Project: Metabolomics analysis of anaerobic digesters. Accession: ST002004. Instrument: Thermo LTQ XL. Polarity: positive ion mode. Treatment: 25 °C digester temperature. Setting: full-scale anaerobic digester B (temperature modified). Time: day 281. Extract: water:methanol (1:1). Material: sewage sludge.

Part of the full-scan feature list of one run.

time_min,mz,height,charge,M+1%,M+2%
9.16,304.186,2.2e4,-,-,-
9.16,595.828,1.2e4,-,-,-
9.16,192.039,1.1e4,-,-,-
9.17,64.015,3.9e5,-,-,-
9.17,81.988,3.3e4,-,-,-
9.17,60.057,1.2e4,-,-,-
9.17,128.106,1.1e4,-,-,-
9.19,326.067,2.1e4,-,-,-
9.19,479.279,1.4e4,-,-,-
9.20,136.940,1.6e5,-,-,-
9.20,335.110,1.9e4,-,-,-
9.20,328.223,1.6e4,-,-,-
9.20,348.053,1.3e4,-,-,-
9.20,241.049,1.2e4,-,-,-
9.20,59.047,1.1e4,-,-,-
9.20,208.100,9.5e3,-,-,-
9.22,165.109,6.2e4,-,-,-
9.22,275.110,1.8e4,-,-,-
9.22,390.300,1.7e4,1,42,-
9.22,309.098,1.3e4,-,-,-
9.22,60.057,1.2e4,-,-,-
9.22,643.405,1.2e4,-,-,-
9.23,203.139,4.4e5,1,5,-
9.23,291.084,1.1e4,-,-,-
9.23,206.046,1.1e4,-,-,-
9.25,136.940,1.8e5,-,-,-
9.25,325.073,4.2e4,-,-,-
9.25,643.907,1.8e4,-,-,-
9.25,297.991,1.7e4,-,-,-
9.26,319.136,2.2e4,-,-,-
9.26,664.335,1.4e4,-,-,-
9.26,642.322,1.1e4,-,-,-
9.26,104.107,9.6e3,-,-,-
9.28,392.315,3.8e4,1,25,-
9.28,653.872,9.3e3,-,-,-
9.29,286.120,2.4e4,-,-,-
9.29,112.895,2.1e4,-,-,-
9.29,345.213,1.9e4,-,-,-
9.29,289.112,1.3e4,-,-,-
9.31,182.081,1.6e5,1,7,-
9.31,199.039,3.4e4,-,-,-
9.31,104.992,2.4e4,-,-,-
9.32,64.015,4.1e5,1,2,-
9.32,60.044,3.4e5,-,-,-
9.32,398.001,1.1e4,-,-,-
9.32,411.322,9.1e3,-,-,-
9.34,363.162,1.4e4,-,-,-
9.34,262.981,9.9e3,-,-,-
9.35,59.061,3.7e4,-,-,-
9.35,334.197,1.1e4,-,-,-
9.35,254.157,9.7e3,-,-,-
9.37,120.966,9.4e4,-,-,-
9.37,223.107,2.1e4,-,-,-
9.40,80.993,1.8e4,-,-,-
9.40,286.125,9.1e3,-,-,-
9.41,336.253,2.4e4,-,-,-
9.41,317.182,1.6e4,-,-,-
9.43,150.058,2.0e5,-,-,-
9.43,120.966,1.2e5,-,-,-
9.43,158.996,9.1e4,-,-,-
9.43,330.042,1.9e4,-,-,-
9.43,309.098,1.9e4,-,-,-
9.43,304.063,1.3e4,-,-,-
9.43,83.060,9.8e3,-,-,-
9.44,170.128,9.0e4,-,-,-
9.44,165.109,7.6e4,-,-,-
9.44,479.276,2.7e4,-,-,-
9.44,104.992,2.5e4,-,-,-
9.46,64.015,3.7e5,-,-,-
9.46,118.086,7.5e4,-,-,-
9.46,81.988,4.9e4,-,-,-
9.46,326.067,4.7e4,-,-,-
9.46,379.136,2.9e4,-,-,-
9.46,112.895,2.7e4,-,-,-
9.46,268.103,2.1e4,-,-,-
9.46,222.005,1.7e4,-,-,-
9.46,370.295,1.6e4,-,-,-
9.46,665.419,1.4e4,-,-,-
9.46,104.107,1.3e4,-,-,-
9.46,215.139,1.2e4,-,-,-
9.46,407.188,9.3e3,-,-,-
9.47,246.144,2.7e4,-,-,-
9.47,316.985,1.7e4,-,-,-
9.47,286.128,1.0e4,-,-,-
9.47,223.074,1.0e4,-,-,-
9.47,391.284,9.4e3,-,-,-
9.49,268.097,2.3e4,-,-,-
9.49,309.099,1.8e4,-,-,-
9.49,320.181,1.7e4,-,-,-
9.49,687.430,1.5e4,-,-,-
9.49,708.363,1.2e4,-,-,-
9.49,348.053,1.2e4,-,-,-
9.50,64.015,4.3e5,-,-,-
9.50,60.044,3.4e5,-,-,-
9.50,286.120,3.8e4,-,-,-
9.50,256.973,2.9e4,-,-,-
9.50,286.105,2.6e4,-,-,-
9.50,179.048,2.3e4,-,-,-
9.50,294.929,2.0e4,-,-,-
9.50,266.157,1.6e4,-,-,-
9.50,220.137,1.6e4,-,-,-
9.50,177.142,1.0e4,-,-,-
9.50,324.075,9.2e3,-,-,-
9.52,158.996,6.0e4,-,-,-
9.53,287.036,2.8e4,-,-,-
9.53,423.162,2.6e4,-,-,-
9.53,60.057,1.2e4,-,-,-
9.53,399.259,1.0e4,-,-,-
9.53,347.192,9.2e3,-,-,-
9.53,201.123,9.2e3,-,-,-
9.55,180.978,4.9e4,-,-,-
9.55,286.129,1.0e4,-,-,-
9.55,460.276,1.0e4,-,-,-
9.56,336.253,1.3e4,-,-,-
9.56,237.090,1.3e4,-,-,-
9.56,389.240,1.2e4,-,-,-
9.56,398.001,1.0e4,-,-,-
9.56,430.266,9.8e3,-,-,-
9.58,219.134,1.6e5,-,-,-
9.58,274.176,4.3e4,-,-,-
9.58,138.938,2.9e4,-,-,-
9.58,77.071,9.7e3,-,-,-
9.59,219.017,8.7e4,-,-,-
9.59,196.952,8.6e4,-,-,-
9.59,567.328,2.1e4,-,-,-
9.59,315.031,1.1e4,-,-,-
9.61,88.075,1.1e5,-,-,-
9.61,430.302,1.6e4,-,-,-
9.61,164.118,1.0e4,-,-,-
9.61,480.281,9.4e3,-,-,-
9.64,364.284,1.2e5,1,22,-
9.64,145.108,4.4e4,-,-,-
9.64,240.999,1.7e4,-,-,-
9.64,165.107,1.1e4,-,-,-
9.64,182.031,1.1e4,-,-,-
9.64,185.128,9.6e3,-,-,-
9.64,164.099,9.1e3,-,-,-
9.65,136.940,3.0e5,-,-,-
9.65,523.302,3.1e4,1,36,-
9.65,278.955,2.1e4,-,-,-
9.65,253.118,1.4e4,-,-,-
9.65,104.107,1.1e4,-,-,-
9.67,203.139,4.1e5,1,5,-
9.67,74.096,1.4e5,-,-,-
9.67,101.071,5.7e4,-,-,-
9.67,218.033,4.6e4,-,-,-
9.67,286.106,3.5e4,-,-,-
9.67,467.187,1.7e4,-,-,-
9.67,204.016,1.3e4,-,-,-
9.67,289.113,1.1e4,-,-,-
9.67,146.093,1.0e4,-,-,-
9.68,290.171,2.3e4,-,-,-
9.68,317.181,1.4e4,-,-,-
9.68,256.964,1.4e4,-,-,-
9.70,60.044,3.7e5,-,-,-
9.70,136.940,2.5e5,-,-,-
9.70,178.125,3.4e4,-,-,-
9.70,324.060,1.1e4,-,-,-
9.71,362.268,2.5e4,1,37,-
9.71,370.013,1.4e4,-,-,-
9.71,511.213,1.3e4,-,-,-
9.71,218.943,1.1e4,-,-,-
9.71,214.083,1.0e4,-,-,-
9.73,104.992,3.5e4,-,-,-
9.74,362.269,2.4e4,-,-,-
9.76,286.108,2.8e4,-,-,-
9.76,221.095,2.4e4,-,-,-
9.76,268.098,2.3e4,-,-,-
9.76,310.092,1.6e4,-,-,-
9.76,220.133,1.3e4,-,-,-
9.77,165.109,1.3e5,-,-,-
9.77,189.123,1.1e5,-,-,-
9.77,158.996,8.1e4,-,-,-
9.77,349.084,3.2e4,-,-,-
9.77,212.086,1.8e4,-,-,-
9.79,72.080,6.9e4,-,-,-
9.79,304.186,2.3e4,-,-,-
9.79,307.043,1.3e4,-,-,-
9.79,347.192,1.2e4,-,-,-
9.79,98.975,1.1e4,-,-,-
9.80,105.042,1.8e4,-,-,-
9.80,124.095,1.4e4,-,-,-
9.81,316.063,3.1e4,-,-,-
9.81,289.113,2.2e4,-,-,-
9.81,435.250,1.6e4,-,-,-
9.81,299.036,1.4e4,-,-,-
9.81,507.328,1.3e4,-,-,-
9.81,354.040,1.3e4,-,-,-
9.81,391.283,1.0e4,-,-,-
9.83,332.058,2.6e5,1,8,8
9.83,260.160,7.2e4,1,15,-
9.83,384.081,2.1e4,-,-,-
9.83,112.895,2.0e4,-,-,-
9.83,324.061,9.4e3,-,-,-
9.84,305.047,8.4e4,1,9,-
9.84,286.122,3.0e4,-,-,-
9.84,276.155,2.2e4,-,-,-
9.84,242.087,1.7e4,-,-,-
9.84,419.276,1.3e4,-,-,-
9.84,270.094,9.9e3,-,-,-
